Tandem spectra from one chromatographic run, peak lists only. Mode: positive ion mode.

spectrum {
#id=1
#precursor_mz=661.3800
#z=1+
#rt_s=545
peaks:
1) (369.246,16)
2) (397.362,13)
3) (447.323,22)
4) (473.408,13)
5) (531.322,56)
6) (547.255,16)
7) (548.539,14)
8) (549.525,16)
9) (563.712,39)
10) (573.481,21)
11) (585.604,21)
12) (587.412,21)
13) (601.409,28)
14) (602.382,26)
15) (603.532,45)
16) (617.386,17)
17) (625.413,49)
18) (626.445,23)
19) (629.367,54)
20) (643.387,100)
21) (644.619,58)
22) (652.979,36)
}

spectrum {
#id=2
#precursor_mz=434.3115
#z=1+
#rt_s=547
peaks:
1) (243.215,3)
2) (323.064,3)
3) (334.771,9)
4) (350.433,4)
5) (357.346,6)
6) (376.290,40)
7) (384.895,3)
8) (389.271,12)
9) (415.352,4)
10) (416.355,66)
11) (417.292,100)
}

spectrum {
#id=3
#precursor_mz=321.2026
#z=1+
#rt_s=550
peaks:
1) (245.133,100)
2) (245.834,5)
3) (289.178,4)
4) (291.214,11)
5) (303.245,13)
}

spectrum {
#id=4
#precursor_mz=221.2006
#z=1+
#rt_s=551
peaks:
1) (99.066,6)
2) (107.052,4)
3) (109.090,5)
4) (121.118,4)
5) (123.092,5)
6) (125.118,4)
7) (132.997,4)
8) (135.148,5)
9) (137.094,6)
10) (147.098,5)
11) (149.088,6)
12) (151.155,6)
13) (153.165,4)
14) (161.129,11)
15) (163.105,11)
16) (165.069,20)
17) (175.188,14)
18) (177.093,7)
19) (179.169,10)
20) (193.119,16)
21) (203.106,100)
}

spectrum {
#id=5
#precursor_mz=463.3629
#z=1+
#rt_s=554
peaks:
1) (376.321,100)
2) (390.292,5)
3) (405.385,4)
4) (407.183,35)
5) (445.322,12)
6) (446.233,17)
}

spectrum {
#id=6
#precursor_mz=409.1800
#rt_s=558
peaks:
1) (243.063,8)
2) (326.181,17)
3) (327.187,63)
4) (336.163,59)
5) (374.350,9)
6) (390.262,4)
7) (391.285,9)
8) (392.254,100)
}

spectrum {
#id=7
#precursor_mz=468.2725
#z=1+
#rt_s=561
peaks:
1) (195.156,7)
2) (235.143,11)
3) (379.299,6)
4) (393.296,11)
5) (405.349,8)
6) (407.459,11)
7) (408.465,20)
8) (409.374,35)
9) (410.270,100)
10) (411.237,7)
11) (412.259,12)
12) (421.345,8)
13) (422.421,14)
14) (423.364,9)
15) (424.266,8)
16) (433.414,16)
17) (435.358,9)
18) (436.304,20)
19) (449.383,44)
20) (450.395,98)
21) (451.301,51)
22) (459.184,8)
}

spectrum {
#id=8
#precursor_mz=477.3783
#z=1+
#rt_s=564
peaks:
1) (102.101,90)
2) (364.396,3)
3) (376.307,19)
4) (390.423,5)
5) (417.281,5)
6) (419.413,7)
7) (439.379,100)
8) (440.375,9)
9) (441.428,16)
10) (445.435,4)
11) (459.236,25)
12) (460.299,14)
}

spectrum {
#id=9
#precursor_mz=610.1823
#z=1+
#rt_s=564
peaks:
1) (149.044,15)
2) (167.055,4)
3) (221.084,26)
4) (239.094,15)
5) (266.998,3)
6) (281.050,13)
7) (285.009,26)
8) (299.061,21)
9) (344.975,5)
10) (355.069,100)
11) (400.984,11)
12) (415.035,10)
13) (418.994,8)
}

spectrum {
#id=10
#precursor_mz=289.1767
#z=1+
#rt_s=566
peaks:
1) (106.078,24)
2) (149.083,17)
3) (151.171,5)
4) (167.039,8)
5) (189.124,5)
6) (191.170,5)
7) (205.164,5)
8) (215.151,6)
9) (217.192,5)
10) (219.168,5)
11) (227.243,14)
12) (229.229,12)
13) (231.198,12)
14) (233.172,8)
15) (243.176,20)
16) (247.140,8)
17) (253.223,6)
18) (259.186,36)
19) (261.224,18)
20) (270.277,6)
21) (271.209,100)
22) (272.173,8)
}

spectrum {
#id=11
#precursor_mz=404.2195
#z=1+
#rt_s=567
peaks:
1) (97.064,4)
2) (99.044,3)
3) (113.059,4)
4) (115.075,5)
5) (136.075,4)
6) (140.143,5)
7) (149.059,4)
8) (151.073,4)
9) (154.086,7)
10) (251.161,73)
11) (252.164,11)
12) (292.201,33)
13) (302.185,13)
14) (320.159,11)
15) (320.194,9)
16) (330.216,5)
17) (332.159,8)
18) (333.238,37)
19) (334.241,11)
20) (344.277,7)
21) (376.258,100)
22) (386.277,24)
}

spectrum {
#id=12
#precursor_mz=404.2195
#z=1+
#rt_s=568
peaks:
1) (251.170,3)
2) (302.202,8)
3) (332.230,3)
4) (333.367,5)
5) (369.341,4)
6) (376.276,100)
7) (377.191,3)
8) (386.257,19)
9) (387.218,16)
}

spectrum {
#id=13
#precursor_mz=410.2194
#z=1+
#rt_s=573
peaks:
1) (123.146,6)
2) (156.187,7)
3) (183.178,8)
4) (279.257,11)
5) (293.220,9)
6) (295.234,13)
7) (310.309,6)
8) (311.211,7)
9) (323.201,9)
10) (337.282,16)
11) (351.266,37)
12) (353.368,15)
13) (355.264,8)
14) (365.325,16)
15) (367.259,9)
16) (369.261,10)
17) (374.719,7)
18) (375.435,18)
19) (379.319,16)
20) (392.309,37)
21) (393.296,100)
22) (394.305,22)
}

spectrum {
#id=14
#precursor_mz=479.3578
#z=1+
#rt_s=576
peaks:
1) (102.128,60)
2) (103.131,23)
3) (104.134,3)
4) (161.036,13)
5) (163.052,34)
6) (165.067,4)
7) (179.046,32)
8) (193.062,63)
9) (245.094,5)
10) (273.028,5)
11) (308.196,43)
12) (367.070,10)
13) (369.181,4)
14) (374.242,27)
15) (391.107,3)
16) (392.253,71)
17) (423.132,100)
18) (447.169,12)
}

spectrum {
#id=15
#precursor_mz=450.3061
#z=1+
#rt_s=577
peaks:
1) (97.064,3)
2) (99.044,4)
3) (209.117,4)
4) (308.196,55)
5) (374.242,36)
6) (376.259,11)
7) (377.262,53)
8) (392.253,100)
}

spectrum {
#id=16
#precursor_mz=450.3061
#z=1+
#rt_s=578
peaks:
1) (376.277,31)
2) (377.280,19)
3) (390.256,4)
4) (392.256,100)
5) (404.328,4)
6) (405.246,8)
7) (415.310,4)
8) (431.316,3)
9) (432.280,11)
10) (433.244,8)
}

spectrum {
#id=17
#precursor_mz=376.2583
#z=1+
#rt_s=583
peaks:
1) (209.189,13)
2) (292.202,8)
3) (293.171,100)
4) (302.179,46)
5) (357.333,4)
6) (358.291,72)
7) (359.245,7)
}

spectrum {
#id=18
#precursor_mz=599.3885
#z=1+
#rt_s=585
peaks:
1) (166.136,4)
2) (184.171,56)
3) (202.067,3)
4) (216.149,53)
5) (298.225,100)
6) (302.197,20)
7) (385.324,24)
8) (459.295,8)
9) (467.409,33)
10) (499.352,72)
11) (581.334,3)
12) (599.384,5)
}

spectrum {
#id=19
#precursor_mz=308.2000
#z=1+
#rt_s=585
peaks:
1) (102.091,4)
2) (207.112,56)
3) (224.139,34)
4) (225.123,2)
5) (290.187,4)
6) (291.170,3)
7) (308.196,100)
}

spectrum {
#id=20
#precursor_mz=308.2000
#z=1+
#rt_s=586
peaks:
1) (207.143,100)
2) (224.142,50)
3) (225.108,12)
4) (290.217,13)
5) (291.203,13)
}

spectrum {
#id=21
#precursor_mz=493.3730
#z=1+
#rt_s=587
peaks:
1) (102.122,93)
2) (118.045,8)
3) (380.300,20)
4) (381.332,19)
5) (392.247,100)
6) (393.142,4)
7) (433.216,7)
8) (435.341,7)
9) (457.174,3)
10) (461.348,4)
11) (475.333,15)
12) (476.315,13)
}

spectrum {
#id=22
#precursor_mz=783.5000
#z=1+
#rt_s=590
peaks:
1) (374.341,18)
2) (392.259,100)
3) (397.210,9)
4) (409.248,7)
5) (461.337,6)
6) (481.338,6)
7) (495.327,6)
8) (517.347,6)
9) (579.497,7)
10) (599.286,7)
11) (683.644,6)
12) (685.561,10)
13) (708.695,5)
14) (723.541,19)
15) (725.482,18)
16) (747.539,10)
17) (748.727,8)
18) (751.499,8)
19) (753.479,6)
20) (765.387,50)
21) (766.500,64)
22) (774.537,6)
}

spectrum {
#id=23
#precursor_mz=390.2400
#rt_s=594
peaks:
1) (223.090,3)
2) (289.170,5)
3) (306.225,100)
4) (307.179,19)
5) (333.187,7)
6) (334.185,6)
7) (362.301,6)
8) (372.275,10)
}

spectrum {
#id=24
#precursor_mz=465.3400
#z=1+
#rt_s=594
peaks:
1) (207.113,5)
2) (308.196,100)
3) (374.243,40)
4) (392.254,32)
}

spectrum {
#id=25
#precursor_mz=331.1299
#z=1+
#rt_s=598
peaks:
1) (83.110,7)
2) (101.058,3)
3) (149.040,4)
4) (175.045,55)
5) (181.061,6)
6) (209.236,4)
7) (227.081,5)
8) (231.106,33)
9) (247.211,3)
10) (253.075,3)
11) (273.221,3)
12) (275.142,100)
13) (313.249,17)
}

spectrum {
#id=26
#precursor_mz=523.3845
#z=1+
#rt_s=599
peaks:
1) (132.101,100)
2) (385.341,12)
3) (392.309,9)
4) (393.331,4)
5) (436.377,8)
6) (447.285,4)
7) (463.355,12)
8) (465.272,15)
9) (491.384,5)
10) (505.351,37)
11) (506.308,7)
12) (514.463,3)
}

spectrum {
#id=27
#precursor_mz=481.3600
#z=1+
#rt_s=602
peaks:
1) (392.342,21)
2) (393.338,92)
3) (394.335,100)
4) (421.345,5)
5) (422.417,3)
6) (423.375,3)
7) (462.560,4)
8) (463.363,15)
9) (481.361,3)
}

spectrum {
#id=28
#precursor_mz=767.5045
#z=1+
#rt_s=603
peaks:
1) (376.347,12)
2) (392.263,100)
3) (409.250,7)
4) (467.282,5)
5) (479.177,9)
6) (503.255,9)
7) (599.114,7)
8) (647.452,6)
9) (668.550,17)
10) (669.565,33)
11) (678.325,7)
12) (690.581,7)
13) (693.547,5)
14) (706.442,8)
15) (707.327,13)
16) (709.476,18)
17) (714.505,6)
18) (724.816,9)
19) (735.537,8)
20) (737.078,5)
21) (749.582,45)
22) (750.528,64)
}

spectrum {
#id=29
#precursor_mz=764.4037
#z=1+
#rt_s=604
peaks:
1) (287.194,11)
2) (301.122,59)
3) (315.142,11)
4) (487.284,64)
5) (501.282,84)
6) (578.664,4)
7) (579.606,24)
8) (615.346,6)
9) (629.335,19)
10) (687.412,100)
11) (746.584,7)
12) (747.410,13)
13) (755.754,6)
}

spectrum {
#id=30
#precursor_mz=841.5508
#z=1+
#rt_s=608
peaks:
1) (450.379,4)
2) (491.355,5)
3) (507.413,4)
4) (542.507,3)
5) (553.558,10)
6) (635.153,3)
7) (655.746,13)
8) (656.710,100)
9) (683.506,4)
10) (743.737,5)
11) (754.405,4)
12) (756.822,4)
13) (765.596,3)
14) (774.651,4)
15) (778.802,3)
16) (783.478,3)
17) (809.595,4)
18) (815.478,3)
19) (823.607,17)
20) (824.667,16)
}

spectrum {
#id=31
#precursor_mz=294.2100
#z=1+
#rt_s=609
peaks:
1) (108.990,4)
2) (133.141,4)
3) (150.163,4)
4) (153.171,5)
5) (164.134,6)
6) (180.211,7)
7) (210.158,10)
8) (221.257,5)
9) (223.121,4)
10) (224.190,4)
11) (236.210,5)
12) (238.203,15)
13) (246.192,7)
14) (247.216,6)
15) (249.211,4)
16) (258.184,12)
17) (259.263,8)
18) (262.208,7)
19) (266.277,8)
20) (276.232,100)
21) (277.259,54)
22) (278.325,5)
}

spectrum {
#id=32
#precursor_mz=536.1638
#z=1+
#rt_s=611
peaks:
1) (144.138,4)
2) (147.065,3)
3) (149.044,54)
4) (167.055,14)
5) (221.084,9)
6) (223.063,9)
7) (225.042,4)
8) (239.094,7)
9) (281.050,60)
10) (299.061,100)
11) (326.965,6)
12) (341.016,8)
13) (344.976,23)
14) (359.028,15)
15) (411.095,3)
16) (412.099,4)
17) (415.035,38)
18) (468.161,4)
}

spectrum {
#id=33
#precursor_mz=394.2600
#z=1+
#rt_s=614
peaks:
1) (106.905,7)
2) (113.006,6)
3) (114.074,5)
4) (119.121,5)
5) (120.903,5)
6) (141.915,5)
7) (152.825,5)
8) (154.841,6)
9) (191.104,5)
10) (260.931,5)
11) (272.921,6)
12) (281.196,13)
13) (282.201,12)
14) (307.182,8)
15) (308.197,14)
16) (309.199,53)
17) (310.202,100)
18) (376.248,76)
19) (376.359,5)
20) (394.260,56)
}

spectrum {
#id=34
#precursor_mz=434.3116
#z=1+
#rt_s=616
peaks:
1) (165.188,8)
2) (166.133,5)
3) (199.186,7)
4) (319.349,7)
5) (321.975,10)
6) (323.018,15)
7) (332.213,8)
8) (350.316,100)
9) (360.241,6)
10) (364.254,5)
11) (374.311,12)
12) (375.286,5)
13) (376.355,50)
14) (389.255,7)
15) (392.363,33)
16) (398.356,7)
17) (399.286,9)
18) (402.316,8)
19) (415.372,5)
20) (416.297,56)
21) (417.319,46)
22) (425.784,40)
}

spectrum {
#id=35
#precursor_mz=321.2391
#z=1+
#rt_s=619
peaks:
1) (123.142,5)
2) (149.127,6)
3) (151.161,6)
4) (195.149,9)
5) (209.104,5)
6) (219.153,5)
7) (221.177,32)
8) (233.158,4)
9) (245.186,14)
10) (247.204,6)
11) (251.174,100)
12) (261.254,6)
13) (263.196,13)
14) (265.241,6)
15) (275.127,5)
16) (279.254,7)
17) (285.245,17)
18) (289.270,8)
19) (291.283,5)
20) (293.311,6)
21) (303.211,84)
22) (304.192,5)
}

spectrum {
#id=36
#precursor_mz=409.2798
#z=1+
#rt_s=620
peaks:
1) (169.086,3)
2) (177.190,7)
3) (210.830,4)
4) (273.198,4)
5) (274.159,4)
6) (283.283,5)
7) (309.267,7)
8) (311.303,7)
9) (321.242,6)
10) (333.341,3)
11) (335.272,4)
12) (336.288,11)
13) (349.294,12)
14) (351.212,6)
15) (356.389,4)
16) (363.324,19)
17) (373.340,18)
18) (374.414,10)
19) (377.226,12)
20) (381.297,3)
21) (391.332,100)
22) (392.313,97)
}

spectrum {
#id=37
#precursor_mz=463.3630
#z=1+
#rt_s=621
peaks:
1) (376.313,100)
2) (377.234,5)
3) (390.412,3)
4) (403.264,7)
5) (405.263,7)
6) (407.199,11)
7) (417.281,5)
8) (427.446,5)
9) (431.347,7)
10) (444.427,4)
11) (445.356,29)
12) (446.259,44)
}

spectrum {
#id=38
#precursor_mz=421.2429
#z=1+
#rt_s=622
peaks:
1) (319.182,93)
2) (337.169,18)
3) (375.305,8)
4) (376.267,100)
5) (403.225,7)
}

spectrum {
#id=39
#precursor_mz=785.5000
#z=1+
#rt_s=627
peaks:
1) (101.060,48)
2) (111.044,8)
3) (115.075,39)
4) (116.079,7)
5) (120.966,15)
6) (133.085,28)
7) (177.113,6)
8) (183.100,7)
9) (184.072,16)
10) (187.096,6)
11) (199.167,10)
12) (207.997,100)
13) (227.200,40)
14) (241.143,7)
15) (288.156,6)
16) (301.164,30)
17) (302.169,22)
18) (323.943,5)
19) (357.150,5)
20) (374.234,6)
21) (578.518,24)
22) (600.503,12)
}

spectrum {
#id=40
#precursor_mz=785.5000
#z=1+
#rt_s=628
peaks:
1) (207.911,20)
2) (227.210,33)
3) (301.225,21)
4) (392.264,33)
5) (393.316,51)
6) (394.336,50)
7) (488.408,23)
8) (501.311,18)
9) (502.442,24)
10) (521.326,19)
11) (578.610,20)
12) (600.618,24)
13) (685.432,22)
14) (687.574,30)
15) (698.621,25)
16) (708.495,40)
17) (725.523,23)
18) (753.574,24)
19) (767.759,36)
20) (768.522,100)
21) (769.236,54)
22) (777.268,61)
}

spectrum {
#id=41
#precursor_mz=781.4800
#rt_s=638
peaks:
1) (102.067,8)
2) (113.059,5)
3) (115.075,5)
4) (117.090,6)
5) (121.064,14)
6) (124.080,8)
7) (131.070,14)
8) (133.085,100)
9) (147.079,9)
10) (149.096,4)
11) (155.098,4)
12) (165.091,13)
13) (175.096,9)
14) (177.111,31)
15) (191.107,4)
16) (199.125,4)
17) (209.116,4)
18) (221.137,7)
19) (233.189,33)
20) (259.205,4)
21) (277.215,39)
22) (321.241,5)
}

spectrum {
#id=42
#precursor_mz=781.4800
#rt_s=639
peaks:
1) (221.027,21)
2) (273.715,22)
3) (277.225,37)
4) (301.729,23)
5) (303.289,15)
6) (321.269,21)
7) (345.804,15)
8) (390.037,36)
9) (397.042,13)
10) (441.386,15)
11) (488.581,15)
12) (532.430,23)
13) (708.771,16)
14) (717.250,100)
15) (720.655,17)
16) (728.907,20)
17) (729.653,15)
18) (751.222,63)
19) (763.615,32)
20) (764.697,45)
21) (773.037,61)
22) (773.759,24)
}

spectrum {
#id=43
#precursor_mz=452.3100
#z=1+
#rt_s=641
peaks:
1) (392.350,24)
2) (393.300,100)
3) (394.277,38)
4) (395.269,3)
5) (411.318,3)
6) (417.393,3)
7) (420.396,4)
8) (434.348,20)
9) (435.401,24)
}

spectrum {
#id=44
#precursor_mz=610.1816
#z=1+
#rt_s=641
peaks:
1) (149.044,47)
2) (167.055,13)
3) (221.084,51)
4) (225.042,7)
5) (239.094,32)
6) (266.998,13)
7) (268.977,3)
8) (281.050,28)
9) (285.009,94)
10) (299.061,47)
11) (326.965,4)
12) (344.975,15)
13) (355.069,100)
14) (400.984,24)
15) (415.035,8)
16) (418.994,16)
}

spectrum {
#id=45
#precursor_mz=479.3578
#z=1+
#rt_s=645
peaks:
1) (102.128,7)
2) (289.170,3)
3) (308.196,72)
4) (367.267,8)
5) (374.242,52)
6) (392.253,100)
7) (460.678,4)
}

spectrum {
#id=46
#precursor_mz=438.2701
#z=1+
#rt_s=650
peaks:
1) (298.229,4)
2) (338.286,17)
3) (392.355,7)
4) (393.311,46)
5) (394.035,3)
6) (420.501,8)
7) (421.308,100)
}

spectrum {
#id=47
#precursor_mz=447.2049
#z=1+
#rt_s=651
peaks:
1) (165.031,9)
2) (241.062,3)
3) (297.124,7)
4) (353.187,48)
5) (391.142,24)
6) (447.204,100)
}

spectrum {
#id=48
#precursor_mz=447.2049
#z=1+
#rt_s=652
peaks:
1) (297.206,3)
2) (335.179,4)
3) (353.221,75)
4) (391.202,100)
5) (392.115,4)
6) (429.369,13)
7) (430.295,5)
8) (431.144,14)
}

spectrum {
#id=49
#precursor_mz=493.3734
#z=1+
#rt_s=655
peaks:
1) (102.106,99)
2) (118.055,6)
3) (215.090,8)
4) (273.176,7)
5) (353.365,8)
6) (381.318,8)
7) (392.308,100)
8) (393.328,6)
9) (417.269,21)
10) (433.370,27)
11) (435.403,29)
12) (437.290,18)
13) (447.210,8)
14) (448.291,19)
15) (451.287,11)
16) (457.343,11)
17) (458.327,7)
18) (461.344,11)
19) (465.446,5)
20) (475.294,59)
21) (476.370,16)
22) (484.759,8)
}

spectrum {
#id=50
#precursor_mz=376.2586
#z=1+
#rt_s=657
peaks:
1) (209.255,7)
2) (259.259,11)
3) (260.158,6)
4) (274.247,24)
5) (275.221,14)
6) (291.218,34)
7) (292.192,38)
8) (293.224,100)
9) (302.167,56)
10) (306.255,19)
11) (315.322,8)
12) (316.388,9)
13) (318.190,13)
14) (319.317,9)
15) (331.334,6)
16) (332.311,8)
17) (333.340,9)
18) (341.357,5)
19) (357.285,7)
20) (358.277,99)
21) (359.375,12)
22) (367.692,5)
}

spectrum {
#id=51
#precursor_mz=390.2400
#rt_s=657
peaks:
1) (223.108,3)
2) (306.191,100)
3) (307.134,18)
4) (362.262,6)
5) (372.255,11)
6) (390.239,4)
}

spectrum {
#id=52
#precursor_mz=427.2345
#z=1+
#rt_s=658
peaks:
1) (111.044,4)
2) (140.107,24)
3) (149.023,45)
4) (193.049,73)
5) (199.075,11)
6) (217.085,47)
7) (261.111,15)
8) (341.064,100)
9) (359.075,81)
10) (427.229,4)
}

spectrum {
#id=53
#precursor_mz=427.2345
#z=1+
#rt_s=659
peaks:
1) (140.063,7)
2) (185.053,4)
3) (192.977,15)
4) (199.112,5)
5) (217.179,3)
6) (261.115,4)
7) (269.155,18)
8) (287.257,4)
9) (315.290,7)
10) (341.077,100)
11) (358.961,4)
12) (367.205,3)
13) (391.269,4)
14) (409.297,22)
15) (410.326,26)
}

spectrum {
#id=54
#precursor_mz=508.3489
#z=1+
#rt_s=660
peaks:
1) (223.069,22)
2) (421.239,5)
3) (450.338,5)
4) (490.306,15)
5) (491.318,100)
6) (499.383,4)
}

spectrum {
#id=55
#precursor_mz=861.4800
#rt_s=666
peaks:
1) (199.180,42)
2) (279.272,16)
3) (386.296,13)
4) (404.092,14)
5) (539.424,19)
6) (573.546,13)
7) (651.505,15)
8) (652.661,20)
9) (676.759,97)
10) (705.440,18)
11) (733.809,14)
12) (760.682,14)
13) (763.494,21)
14) (774.726,44)
15) (801.543,42)
16) (802.574,22)
17) (808.745,20)
18) (817.534,18)
19) (826.320,38)
20) (829.578,65)
21) (843.528,100)
22) (844.559,39)
}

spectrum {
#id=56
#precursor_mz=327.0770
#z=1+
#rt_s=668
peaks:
1) (139.107,4)
2) (149.074,10)
3) (169.126,4)
4) (197.214,5)
5) (205.105,48)
6) (211.216,5)
7) (217.269,4)
8) (221.167,4)
9) (225.261,4)
10) (235.277,5)
11) (239.241,6)
12) (251.076,32)
13) (253.240,49)
14) (267.209,14)
15) (269.243,7)
16) (271.113,10)
17) (281.320,5)
18) (285.280,8)
19) (291.279,23)
20) (295.321,5)
21) (309.258,100)
22) (310.312,4)
}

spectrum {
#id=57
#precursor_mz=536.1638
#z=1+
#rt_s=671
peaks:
1) (149.045,53)
2) (167.055,15)
3) (221.084,10)
4) (223.063,10)
5) (225.042,4)
6) (239.094,7)
7) (281.050,64)
8) (299.061,100)
9) (326.964,5)
10) (341.017,9)
11) (344.976,21)
12) (359.028,16)
13) (415.035,45)
}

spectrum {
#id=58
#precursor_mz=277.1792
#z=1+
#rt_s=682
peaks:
1) (93.070,9)
2) (95.085,25)
3) (99.044,6)
4) (109.101,19)
5) (113.059,8)
6) (119.085,5)
7) (135.080,8)
8) (135.116,5)
9) (137.096,38)
10) (149.059,73)
11) (149.096,7)
12) (155.106,100)
13) (163.075,9)
14) (165.054,15)
15) (175.111,7)
16) (193.122,6)
17) (203.106,8)
18) (219.137,13)
19) (221.117,79)
20) (259.168,25)
21) (259.205,6)
22) (277.177,91)
}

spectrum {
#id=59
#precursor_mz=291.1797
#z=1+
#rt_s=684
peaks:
1) (135.127,4)
2) (149.067,8)
3) (151.122,4)
4) (163.196,4)
5) (169.148,19)
6) (179.061,22)
7) (191.228,4)
8) (193.128,7)
9) (201.135,3)
10) (203.140,4)
11) (207.263,4)
12) (221.160,42)
13) (231.233,6)
14) (233.249,7)
15) (235.096,100)
16) (245.243,11)
17) (249.202,23)
18) (255.224,5)
19) (259.174,7)
20) (263.220,9)
21) (273.219,76)
22) (274.134,14)
}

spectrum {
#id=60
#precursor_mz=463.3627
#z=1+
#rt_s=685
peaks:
1) (309.220,5)
2) (323.292,4)
3) (351.210,6)
4) (355.416,5)
5) (375.317,5)
6) (376.313,77)
7) (387.337,5)
8) (389.425,6)
9) (401.325,5)
10) (403.271,14)
11) (405.342,19)
12) (407.129,11)
13) (417.365,4)
14) (418.451,4)
15) (419.287,7)
16) (427.352,13)
17) (428.342,4)
18) (431.359,14)
19) (445.362,76)
20) (446.312,100)
21) (454.819,31)
22) (455.447,7)
}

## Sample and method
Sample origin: Homo sapiens
Instrument: LTQ Orbitrap Velos
Run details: time: 48 h; material: primary lung fibroblasts; method: lipidomics LC-MS/MS, HSST3 column, positive mode; treatment: icMERS-CoV infection
Project: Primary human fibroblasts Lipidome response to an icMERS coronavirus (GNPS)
